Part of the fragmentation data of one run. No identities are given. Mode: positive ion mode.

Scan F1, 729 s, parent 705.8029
<peaks>
	186.1248|0.041
	293.2093|0.108
	321.2426|0.079
	409.2733|0.054
	447.3162|0.077
	452.7848|0.045
	475.2943|0.046
	481.3096|0.052
	533.3274|0.045
	551.3354|0.036
	587.4546|0.068
	641.5112|0.997
	642.5146|0.328
	643.5220|0.051
	686.7999|0.056
	687.1387|0.066
	690.1307|0.064
	690.4712|0.039
	703.5481|1.000
	705.7992|0.919
</peaks>

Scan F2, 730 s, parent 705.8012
<peaks>
	293.2118|0.061
	321.2386|0.058
	322.2385|0.023
	417.2494|0.023
	438.2903|0.021
	447.3090|0.058
	448.3161|0.035
	587.4584|0.032
	591.3770|0.033
	607.3895|0.021
	615.4944|0.039
	641.5114|0.523
	642.5155|0.187
	643.5194|0.020
	686.8033|0.028
	687.1399|0.046
	687.4671|0.044
	690.1279|0.027
	690.4681|0.023
	691.1330|0.026
	703.4262|0.020
	703.5488|1.000
	705.7971|0.491
</peaks>

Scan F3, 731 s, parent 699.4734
<peaks>
	293.2085|0.293
	321.2414|0.938
	383.3186|0.710
	409.2664|0.457
	425.3370|0.409
	447.3097|0.598
	533.3259|0.333
	615.4988|0.576
	641.5063|1.000
	642.5221|0.605
</peaks>

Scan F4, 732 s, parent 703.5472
<peaks>
	99.0808|0.023
	117.0927|0.020
	293.2125|0.026
	321.2440|0.112
	351.2309|0.022
	383.3142|0.025
	389.2470|0.019
	409.2619|0.029
	447.3036|0.086
	448.3172|0.027
	475.2845|0.033
	496.8445|0.022
	533.3275|0.025
	587.4682|0.027
	615.5007|0.064
	616.5056|0.031
	641.5164|0.027
	690.4548|0.022
	690.8147|0.029
	701.5317|0.024
	703.5482|1.000
</peaks>

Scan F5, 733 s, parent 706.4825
<peaks>
	157.1052|0.021
	293.2119|0.029
	313.2072|0.018
	321.2408|0.079
	380.2430|0.019
	384.3257|0.016
	389.2557|0.016
	409.2682|0.017
	423.2600|0.017
	438.2848|0.047
	438.7926|0.018
	447.2975|0.043
	448.3072|0.019
	449.3228|0.015
	467.3080|0.027
	467.8120|0.022
	481.3044|0.018
	481.8121|0.015
	496.3282|0.030
	525.3479|0.034
	554.3644|0.025
	563.3755|0.026
	591.3790|0.016
	615.4881|0.048
	616.4918|0.015
	641.5148|0.098
	642.5126|0.019
	649.4236|0.014
	679.4587|0.035
	686.8040|0.018
	703.4414|0.018
	703.5469|0.516
	704.4742|0.019
	704.5532|0.315
	706.4826|1.000
</peaks>

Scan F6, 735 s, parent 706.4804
<peaks>
	87.0457|0.014
	175.1348|0.016
	186.1250|0.016
	293.2104|0.026
	321.2406|0.033
	383.3175|0.014
	389.2527|0.024
	394.2420|0.015
	409.2644|0.019
	409.7701|0.033
	411.3490|0.014
	419.2802|0.013
	423.7684|0.016
	438.2930|0.027
	438.7948|0.019
	447.2963|0.038
	467.3077|0.019
	496.3271|0.021
	496.8318|0.018
	497.3319|0.016
	505.3347|0.034
	539.3460|0.015
	555.3774|0.013
	563.3851|0.017
	583.3859|0.015
	615.4975|0.021
	616.5008|0.016
	621.4174|0.021
	641.5156|0.043
	679.4723|0.019
	687.1380|0.015
	690.4649|0.016
	703.5474|0.286
	704.4302|0.016
	704.5531|0.179
	706.4835|1.000
</peaks>

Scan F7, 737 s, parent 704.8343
<peaks>
	117.0887|0.189
	157.1055|0.202
	175.1371|0.171
	293.2097|0.544
	321.2408|1.000
	322.2473|0.195
	351.2232|0.171
	380.2453|0.319
	383.3145|0.244
	389.2503|0.243
	409.2699|0.226
	409.7669|0.213
	419.2744|0.205
	429.2831|0.159
	438.2940|0.528
	447.3009|0.639
	467.3079|0.354
	467.8137|0.162
	496.3269|0.217
	505.3356|0.286
	525.3545|0.319
	554.3884|0.222
	554.8782|0.204
	563.3846|0.199
	577.4789|0.225
	587.4626|0.181
	615.5031|0.489
	616.5023|0.177
	621.4117|0.303
	701.5424|0.153
</peaks>

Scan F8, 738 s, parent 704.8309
<peaks>
	117.0933|0.390
	157.1256|0.286
	186.1247|0.480
	293.2060|0.397
	321.2407|0.989
	331.2097|0.319
	351.2241|0.432
	380.2480|0.490
	383.3162|0.513
	389.2556|0.654
	409.2690|0.619
	409.7725|0.243
	437.2835|0.243
	438.2872|0.344
	438.7947|0.319
	447.2957|1.000
	449.3236|0.256
	467.3116|0.594
	468.3156|0.266
	496.3323|0.781
	496.8346|0.347
	505.3389|0.610
	525.3425|0.236
	554.3740|0.330
	563.3772|0.342
	583.3953|0.309
	615.4912|0.557
	616.4965|0.270
	621.4182|0.413
	679.4600|0.418
</peaks>

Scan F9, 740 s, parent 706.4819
<peaks>
	157.1056|0.009
	157.1234|0.009
	233.1714|0.009
	293.2062|0.009
	321.2374|0.015
	322.2451|0.008
	342.2177|0.010
	380.2448|0.018
	383.3159|0.012
	389.2495|0.017
	409.2649|0.030
	438.2858|0.025
	438.7818|0.014
	447.2984|0.032
	448.3041|0.013
	467.3105|0.033
	467.8079|0.012
	496.3304|0.026
	496.8380|0.011
	505.3357|0.017
	525.3508|0.015
	525.8479|0.011
	554.3849|0.009
	563.3784|0.018
	603.3979|0.009
	612.4262|0.008
	615.4852|0.012
	617.5115|0.009
	621.4096|0.011
	679.4563|0.022
	680.4580|0.024
	703.5450|0.106
	704.5491|0.047
	706.4818|1.000
</peaks>

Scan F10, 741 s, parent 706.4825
<peaks>
	186.1247|0.008
	233.1767|0.009
	244.1653|0.009
	313.1989|0.013
	321.2422|0.014
	322.2016|0.009
	331.2104|0.010
	380.2482|0.030
	389.2595|0.015
	400.2614|0.010
	409.2644|0.030
	409.7655|0.009
	438.2864|0.026
	438.7903|0.011
	447.2963|0.022
	467.3110|0.027
	467.8140|0.014
	495.3224|0.008
	496.3324|0.025
	496.8324|0.012
	505.3399|0.014
	525.3496|0.016
	554.3709|0.018
	563.3791|0.017
	583.3832|0.009
	621.4183|0.014
	679.4583|0.028
	680.4620|0.008
	703.5476|0.111
	704.5542|0.054
	706.4816|1.000
</peaks>

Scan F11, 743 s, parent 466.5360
<peaks>
	466.4327|0.043
	466.5375|1.000
</peaks>

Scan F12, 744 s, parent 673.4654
<peaks>
	90.9798|0.047
	327.2591|0.032
	349.2421|0.030
	411.3448|0.032
	467.4112|0.035
	489.3939|0.046
	603.4952|0.151
	604.5020|0.051
	605.3784|0.028
	605.4751|1.000
	606.4130|0.028
	606.4782|0.351
	607.4854|0.055
</peaks>

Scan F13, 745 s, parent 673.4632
<peaks>
	327.2607|0.055
	349.2400|0.045
	411.3409|0.054
	467.4095|0.094
	489.3959|0.086
	603.4979|0.234
	604.5045|0.049
	605.4782|1.000
	606.4808|0.603
	607.4832|0.161
</peaks>

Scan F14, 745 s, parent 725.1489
<peaks>
	200.1199|0.053
	319.2237|0.051
	411.3514|0.086
	481.3105|0.079
	685.4390|0.180
	686.4475|0.138
	706.1500|0.276
	706.4855|0.228
	706.8260|0.117
	707.1536|0.102
	709.8129|0.057
	725.1465|1.000
</peaks>

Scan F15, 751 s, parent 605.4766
<peaks>
	95.0888|0.015
	183.1786|0.024
	211.2106|0.017
	239.2363|0.018
	299.2205|0.032
	300.2261|0.019
	327.2533|0.062
	328.2719|0.017
	349.2350|0.050
	355.2863|0.062
	356.2900|0.029
	377.2683|0.026
	378.2644|0.020
	383.3138|0.042
	384.3222|0.032
	405.3004|0.025
	495.4431|0.146
	496.4437|0.074
	497.4493|0.023
	517.4232|0.085
	518.4193|0.029
	605.4739|1.000
</peaks>

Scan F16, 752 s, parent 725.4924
<peaks>
	409.7722|0.054
	438.2871|0.061
	452.2838|0.052
	657.5043|0.101
	658.5007|0.055
	659.5113|0.050
	685.4401|0.126
	686.4474|0.071
	706.4799|0.124
	706.8174|0.083
	725.4924|1.000
</peaks>

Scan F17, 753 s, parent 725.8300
<peaks>
	389.2553|0.042
	467.3053|0.032
	487.3216|0.031
	496.3294|0.028
	496.8342|0.030
	554.3663|0.030
	591.4999|0.141
	592.4994|0.036
	657.5080|0.046
	685.4340|0.065
	706.1399|0.043
	706.4803|0.035
	725.8314|1.000
</peaks>

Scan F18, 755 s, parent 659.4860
<peaks>
	90.9775|0.075
	301.2142|0.054
	353.2733|0.037
	407.3156|0.035
	547.4750|0.051
	548.4840|0.040
	591.4960|1.000
	592.5016|0.337
	593.4989|0.079
	657.5066|0.608
	657.5757|0.037
</peaks>

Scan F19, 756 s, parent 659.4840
<peaks>
	90.9795|0.068
	301.2141|0.026
	355.2834|0.034
	407.3197|0.053
	547.4652|0.030
	591.4963|1.000
	592.5007|0.388
	593.5079|0.044
	657.5103|0.475
</peaks>

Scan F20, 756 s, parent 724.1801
<peaks>
	342.2276|0.155
	351.2254|0.209
	409.2680|0.211
	438.2898|0.173
	438.7820|0.161
	447.2962|0.258
	467.3016|0.197
	467.8167|0.172
	496.3312|0.329
	496.8299|0.175
	554.3715|0.251
	563.3787|0.188
	591.4901|0.753
	592.5031|0.296
	657.5028|1.000
	658.5174|0.498
	679.4608|0.260
	685.4415|0.195
</peaks>

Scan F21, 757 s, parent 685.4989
<peaks>
	90.9779|0.046
	301.2140|0.032
	327.2239|0.028
	617.5134|1.000
	618.5166|0.430
	619.5255|0.112
	683.4385|0.033
	683.5131|0.042
</peaks>

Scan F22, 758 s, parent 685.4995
<peaks>
	90.9763|0.043
	617.5121|1.000
	618.5149|0.436
	619.5198|0.107
	683.5190|0.031
</peaks>

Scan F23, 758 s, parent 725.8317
<peaks>
	117.0948|0.021
	342.7239|0.015
	351.2240|0.018
	380.2552|0.039
	389.2556|0.015
	400.2628|0.024
	438.2872|0.032
	438.7898|0.015
	447.2986|0.020
	467.3056|0.042
	496.3212|0.017
	505.3325|0.019
	525.3500|0.034
	525.8507|0.016
	554.3681|0.022
	554.8743|0.018
	563.3876|0.022
	583.8956|0.014
	591.4985|0.014
	617.5124|0.016
	621.4221|0.023
	657.5024|0.026
	679.4720|0.021
	685.4431|0.042
	686.4359|0.016
	725.8322|1.000
</peaks>

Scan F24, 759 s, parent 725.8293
<peaks>
	117.0918|0.012
	129.9897|0.017
	132.9877|0.012
	175.1329|0.021
	313.2004|0.011
	321.2416|0.035
	371.2517|0.011
	380.2437|0.032
	409.2728|0.023
	409.7721|0.011
	429.2865|0.013
	438.2874|0.045
	438.7826|0.017
	447.2987|0.028
	467.3096|0.038
	467.8075|0.028
	496.3259|0.030
	496.8328|0.020
	525.3506|0.021
	525.8529|0.013
	526.3586|0.012
	554.3712|0.018
	554.8794|0.017
	563.3817|0.016
	564.3739|0.010
	612.4111|0.015
	621.4196|0.022
	657.4933|0.016
	679.4574|0.025
	680.4574|0.019
	685.4398|0.025
	686.4342|0.010
	725.8307|1.000
</peaks>

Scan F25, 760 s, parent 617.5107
<peaks>
	413.9753|0.175
	477.9913|0.180
	540.0062|0.334
	558.0081|0.142
	617.5169|1.000
</peaks>

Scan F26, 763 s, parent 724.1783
<peaks>
	117.0933|0.461
	175.1349|0.240
	186.1266|0.299
	215.1455|0.297
	331.2108|0.289
	351.2338|0.245
	371.2417|0.453
	380.2468|0.382
	389.2524|0.448
	409.2652|0.806
	438.2862|0.608
	447.2949|0.304
	467.3100|1.000
	467.8070|0.323
	468.3147|0.245
	496.3307|0.836
	496.8340|0.240
	505.3362|0.485
	525.3428|0.279
	525.8524|0.238
	554.3805|0.458
	554.8659|0.328
	563.3741|0.326
	583.3961|0.439
	591.4998|0.248
	621.4135|0.368
	657.5050|0.593
	679.4659|0.554
	685.4332|0.380
</peaks>

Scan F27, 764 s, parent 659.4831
<peaks>
	90.9769|0.119
	313.2806|0.048
	591.4956|1.000
	592.5021|0.555
	593.5015|0.055
	657.4993|0.073
</peaks>

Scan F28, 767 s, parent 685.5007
<peaks>
	90.9793|0.051
	361.2696|0.049
	617.5122|1.000
	618.5158|0.425
	619.5200|0.153
	683.4538|0.042
	683.5214|0.224
</peaks>

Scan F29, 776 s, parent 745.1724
<peaks>
	117.0928|0.036
	175.1314|0.040
	342.2259|0.049
	351.2298|0.055
	380.7356|0.035
	496.3292|0.034
	525.3494|0.035
	619.4969|0.039
	677.5490|0.036
	725.4962|0.134
	725.8185|0.063
	743.5112|0.036
	745.1784|1.000
</peaks>

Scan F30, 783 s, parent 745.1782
<peaks>
	117.0922|0.019
	186.1273|0.038
	233.1742|0.021
	313.1917|0.019
	322.2025|0.019
	371.2488|0.015
	380.2515|0.028
	389.2488|0.024
	409.2692|0.030
	438.2898|0.056
	438.7939|0.032
	447.2923|0.025
	467.3075|0.056
	467.8152|0.017
	496.3263|0.033
	496.8196|0.019
	505.3447|0.022
	525.3492|0.022
	525.8544|0.018
	563.3837|0.018
	583.3953|0.015
	600.5027|0.015
	622.4156|0.021
	679.4541|0.020
	709.3242|0.021
	709.3808|0.082
	737.5099|0.038
	742.9053|0.016
	745.1764|1.000
</peaks>

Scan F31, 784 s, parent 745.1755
<peaks>
	117.0930|0.014
	186.1259|0.015
	342.2294|0.016
	351.2295|0.014
	380.2463|0.025
	389.2518|0.017
	409.2611|0.013
	409.7756|0.023
	438.2892|0.028
	438.7881|0.015
	447.2905|0.035
	467.3099|0.033
	468.3118|0.013
	496.3298|0.017
	505.3421|0.016
	525.3497|0.034
	526.3517|0.013
	554.3641|0.021
	554.8774|0.023
	583.3974|0.016
	583.8802|0.013
	600.5002|0.047
	601.5021|0.022
	679.4742|0.015
	709.2975|0.013
	709.3757|0.109
	745.1754|1.000
</peaks>

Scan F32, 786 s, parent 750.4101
<peaks>
	709.2686|0.023
	709.3804|1.000
	710.3840|0.465
	711.3785|0.499
	712.3824|0.196
	713.3918|0.032
</peaks>

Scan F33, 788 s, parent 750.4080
<peaks>
	216.9221|0.025
	709.3790|1.000
	710.3839|0.457
	711.3795|0.524
	712.3812|0.178
	713.3834|0.032
</peaks>

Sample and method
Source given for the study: food metagenome
Instrument: maXis
This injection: material: food; method: C18 reverse phase, positive ESI, maXis Impact HD; extract: ethanol-water
Title: GFOP - Food - Plate1-26;28
